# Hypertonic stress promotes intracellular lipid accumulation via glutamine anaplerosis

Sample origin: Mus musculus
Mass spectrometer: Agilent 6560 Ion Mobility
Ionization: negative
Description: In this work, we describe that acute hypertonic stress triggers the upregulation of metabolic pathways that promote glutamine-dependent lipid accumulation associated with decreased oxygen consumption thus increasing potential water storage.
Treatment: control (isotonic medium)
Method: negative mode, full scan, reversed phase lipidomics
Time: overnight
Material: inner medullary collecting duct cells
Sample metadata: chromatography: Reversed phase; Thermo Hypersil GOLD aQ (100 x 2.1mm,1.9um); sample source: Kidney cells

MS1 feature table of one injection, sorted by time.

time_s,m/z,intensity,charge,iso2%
365,279.003,8.0e3,-,-
366,453.394,1.2e4,-,-
366,477.343,8.9e3,-,-
366,407.010,8.0e3,-,-
367,241.008,9.3e3,-,-
367,465.017,9.3e3,-,-
367,483.018,9.0e3,-,-
367,473.015,8.4e3,-,-
367,349.011,7.9e3,-,-
368,299.258,9.3e3,-,-
368,661.034,7.9e3,-,-
369,521.021,8.2e3,-,-
370,285.001,9.1e3,-,-
370,304.998,8.9e3,-,-
370,531.022,8.5e3,-,-
370,361.010,8.4e3,-,-
370,461.017,8.3e3,-,-
370,263.005,7.8e3,-,-
371,415.015,1.0e4,-,-
371,230.999,8.0e3,-,-
371,347.005,7.6e3,-,-
372,371.219,1.0e4,-,-
373,540.365,1.8e4,1,-
373,381.337,1.5e4,-,-
373,305.020,8.6e3,-,-
373,419.012,8.2e3,-,-
373,575.027,7.9e3,-,-
373,655.035,7.7e3,-,-
374,585.352,1.3e4,1,-
374,299.008,9.1e3,-,-
374,397.013,9.0e3,-,-
374,451.019,8.1e3,-,-
374,409.011,8.0e3,-,-
374,325.003,7.9e3,-,-
374,337.003,7.6e3,-,-
375,613.028,8.4e3,-,-
375,599.026,7.7e3,-,-
376,636.349,1.8e4,1,-
376,284.998,7.9e3,-,-
376,547.028,7.8e3,-,-
377,459.322,1.1e4,-,-
377,596.359,1.1e4,-,-
377,297.001,8.3e3,-,-
377,173.045,7.6e3,-,-
378,450.299,1.2e4,-,-
378,605.029,8.0e3,-,-
379,549.362,9.4e3,-,-
380,304.998,7.9e3,-,-
381,1003.671,2.0e4,1,-
381,245.000,7.7e3,-,-
382,385.008,8.4e3,-,-
382,452.314,8.3e3,-,-
384,287.000,9.5e3,-,-
385,534.356,1.4e4,1,-
385,1029.687,1.3e4,1,-
388,485.340,9.3e3,-,-
388,313.238,8.7e3,-,-
389,283.004,8.5e3,-,-
390,719.564,1.5e4,1,-
391,291.233,1.8e4,-,-
391,471.016,8.6e3,-,-
392,1044.932,1.0e4,-,-
392,411.347,1.0e4,-,-
392,692.450,9.5e3,1,-
392,337.006,7.9e3,-,-
393,281.002,1.1e4,-,-
393,385.012,7.7e3,-,-
393,507.021,7.7e3,-,-
394,354.301,1.2e4,-,-
395,371.010,9.5e3,-,-
395,429.016,8.9e3,-,-
395,409.011,8.1e3,-,-
395,229.008,8.1e3,-,-
396,369.007,9.3e3,-,-
396,677.034,8.1e3,-,-
398,254.987,8.3e3,-,-
399,262.994,7.9e3,-,-
400,285.000,8.7e3,-,-
400,443.014,7.6e3,-,-
401,333.009,9.6e3,-,-
402,401.010,1.1e4,-,-
402,299.259,9.2e3,-,-
402,315.008,7.7e3,-,-
404,337.009,7.9e3,-,-
405,445.317,8.9e3,-,-
406,231.004,8.3e3,-,-
407,620.393,1.9e4,1,-
408,241.008,1.1e4,-,-
409,267.233,1.0e4,-,-
409,565.029,8.5e3,-,-
409,304.997,8.1e3,-,-
410,263.003,8.5e3,-,-
412,355.013,1.1e4,-,-
412,242.988,9.6e3,-,-
412,537.023,8.2e3,-,-
413,230.987,8.8e3,-,-
413,629.030,8.4e3,-,-
414,697.038,7.8e3,-,-
415,447.017,8.8e3,-,-
415,303.004,8.4e3,-,-
